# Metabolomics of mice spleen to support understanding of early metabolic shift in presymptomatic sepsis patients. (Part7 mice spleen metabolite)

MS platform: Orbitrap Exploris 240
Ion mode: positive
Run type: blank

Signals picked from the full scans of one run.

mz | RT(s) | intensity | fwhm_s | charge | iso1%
158.154 | 267 | 1.2e6 | 4 | 1 | 10
132.958 | 269 | 6.2e5 | 16 | - | -
117.959 | 271 | 1.4e6 | 9 | - | -
118.086 | 271 | 1.0e6 | 7 | - | -
202.180 | 271 | 2.0e7 | 3 | 1 | 12
171.149 | 276 | 1.1e7 | 3 | 1 | 10
117.959 | 276 | 1.2e6 | 5 | - | -
118.086 | 281 | 1.0e6 | 11 | - | -
117.959 | 282 | 1.2e6 | 6 | - | -
132.958 | 283 | 8.0e5 | 13 | - | -
185.165 | 284 | 8.3e5 | 4 | 1 | 11
117.959 | 285 | 1.1e6 | 16 | 1 | 1
194.117 | 285 | 7.9e6 | 7 | 1 | 12
219.712 | 287 | 1.1e6 | 3 | 2 | 23
252.159 | 293 | 9.8e5 | 7 | 1 | 15
150.969 | 293 | 5.1e5 | 32 | - | -
132.958 | 295 | 9.1e5 | 14 | - | -
117.959 | 302 | 1.0e6 | 5 | - | -
150.969 | 302 | 5.8e5 | 16 | - | -
118.086 | 308 | 1.0e6 | 35 | - | -
151.096 | 308 | 1.8e6 | 2 | 1 | 8
117.959 | 308 | 9.2e5 | 7 | 1 | 2
89.060 | 308 | 6.0e5 | 3 | 1 | 6
208.133 | 314 | 1.3e6 | 5 | 1 | 13
117.959 | 314 | 8.5e5 | 7 | - | -
132.958 | 315 | 1.0e6 | 14 | - | -
223.117 | 317 | 1.1e6 | 23 | - | -
192.138 | 320 | 9.0e5 | 5 | 1 | 12
117.959 | 322 | 8.6e5 | 27 | - | -
150.969 | 322 | 6.5e5 | 10 | - | -
243.183 | 325 | 4.8e6 | 3 | 2 | 28
485.359 | 325 | 9.8e5 | 3 | 1 | 28
132.958 | 325 | 1.1e6 | 10 | - | -
132.958 | 330 | 1.1e6 | 8 | - | -
128.131 | 330 | 1.6e7 | 2 | 1 | 13
252.159 | 330 | 7.8e5 | 6 | 1 | 16
174.136 | 331 | 8.2e7 | 3 | 1 | 10
196.118 | 331 | 2.1e6 | 3 | 1 | 7
274.061 | 331 | 1.2e6 | 3 | 1 | 11
157.110 | 331 | 1.1e6 | 3 | 1 | 9
